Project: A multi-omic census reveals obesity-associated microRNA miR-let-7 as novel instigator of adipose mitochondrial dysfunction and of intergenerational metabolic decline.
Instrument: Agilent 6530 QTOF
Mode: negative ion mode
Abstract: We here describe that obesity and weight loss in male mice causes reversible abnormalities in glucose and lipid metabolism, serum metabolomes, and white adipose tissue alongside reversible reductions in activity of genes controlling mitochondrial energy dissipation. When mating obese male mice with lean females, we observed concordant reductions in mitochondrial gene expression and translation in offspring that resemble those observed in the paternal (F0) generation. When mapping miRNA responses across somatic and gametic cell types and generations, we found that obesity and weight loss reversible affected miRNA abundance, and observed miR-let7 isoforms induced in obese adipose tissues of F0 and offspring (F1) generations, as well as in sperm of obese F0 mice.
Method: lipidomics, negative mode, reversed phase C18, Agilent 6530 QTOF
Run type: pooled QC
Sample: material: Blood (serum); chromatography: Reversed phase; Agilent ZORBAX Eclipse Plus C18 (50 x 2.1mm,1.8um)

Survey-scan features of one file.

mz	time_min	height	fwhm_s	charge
671.266	2.71	2.7e3	5	1
155.000	2.71	1.5e3	12	-
180.969	2.71	1.1e3	8	-
551.030	2.71	1.8e3	17	-
423.148	2.71	1.7e3	28	-
282.249	2.71	1.4e3	16	-
203.027	2.71	1.2e3	13	-
381.232	2.72	1.4e3	10	-
225.006	2.73	1.9e3	5	-
218.930	2.73	1.2e3	4	-
500.173	2.73	1.1e3	5	-
734.501	2.74	2.3e3	5	1
388.027	2.74	1.3e3	16	-
325.184	2.75	1.2e3	7	-
171.098	2.75	1.1e3	5	-
377.091	2.75	1.1e3	7	-
277.192	2.76	1.8e3	11	-
778.524	2.76	2.4e3	4	1
523.357	2.76	1.6e3	5	1
195.081	2.76	1.4e3	5	-
773.477	2.76	1.1e3	12	1
253.028	2.76	1.1e3	5	-
441.248	2.77	1.8e3	21	-
217.120	2.77	1.8e3	4	-
915.530	2.77	1.2e3	3	1
339.193	2.77	1.2e3	3	-
771.251	2.77	1.1e3	8	-
689.247	2.78	2.5e3	7	1
347.218	2.79	3.0e3	6	1
821.478	2.79	2.8e3	5	1
337.210	2.79	2.6e3	4	-
903.453	2.79	1.9e3	4	1
765.233	2.79	1.9e3	7	-
473.262	2.79	1.5e3	3	-
666.425	2.79	1.5e3	7	1
511.221	2.79	1.2e3	5	-
759.214	2.79	1.2e3	7	-
627.392	2.79	1.1e3	9	-
497.213	2.80	3.0e3	7	-
459.210	2.80	2.6e3	5	-
375.213	2.80	2.4e3	5	-
965.678	2.80	2.4e3	3	1
883.673	2.80	2.2e3	4	1
620.365	2.80	2.1e3	6	-
931.673	2.80	1.5e3	3	1
679.433	2.80	1.4e3	5	-
985.451	2.80	1.2e3	4	-
793.460	2.81	3.2e3	5	1
495.364	2.81	2.4e3	9	-
677.451	2.81	2.4e3	4	1
412.210	2.81	2.3e3	5	1
1038.737	2.81	2.1e3	4	1
657.439	2.81	1.9e3	4	1
416.216	2.81	1.7e3	4	-
362.388	2.81	1.7e3	4	-
909.470	2.81	1.5e3	5	1
541.217	2.81	1.5e3	6	-
503.247	2.81	1.5e3	4	-
621.365	2.81	1.4e3	3	-
1047.680	2.81	1.2e3	3	1
417.240	2.81	1.1e3	3	-
567.225	2.81	1.1e3	7	-
573.239	2.81	3.1e3	6	1
503.254	2.81	1.6e3	6	-
759.455	2.81	1.4e3	7	-
769.460	2.82	3.2e3	4	1
735.458	2.82	1.9e3	4	-
692.413	2.82	1.7e3	8	-
339.198	2.82	1.6e3	5	-
1013.673	2.82	1.4e3	3	1
848.534	2.82	1.3e3	8	-
851.466	2.82	1.2e3	4	-
579.214	2.82	1.2e3	5	-
872.494	2.82	1.1e3	7	-
386.320	2.83	2.3e3	5	-
469.260	2.83	2.0e3	6	-
461.219	2.83	1.9e3	5	-
401.212	2.83	1.7e3	6	-
900.526	2.83	1.3e3	7	-
1647.992	2.83	1.3e3	34	-
422.254	2.83	1.2e3	4	-
388.210	2.84	2.3e3	6	-
631.244	2.84	1.5e3	7	-
1224.236	2.84	1.5e3	4	-
689.436	2.84	1.5e3	4	-
656.882	2.84	1.5e3	3	-
543.222	2.84	1.5e3	6	-
520.907	2.84	1.5e3	4	-
792.859	2.84	1.4e3	3	-
371.220	2.84	1.3e3	5	-
625.226	2.84	1.2e3	4	-
221.005	2.84	1.2e3	3	-
291.198	2.85	2.0e3	40	-
729.456	2.85	1.4e3	8	1
283.033	2.85	1.4e3	15	-
325.184	2.86	1.2e3	3	-
101.000	2.87	2.0e3	21	-
291.202	2.88	1.8e3	4	-
423.149	2.88	1.7e3	7	-
319.229	2.88	1.3e3	21	-
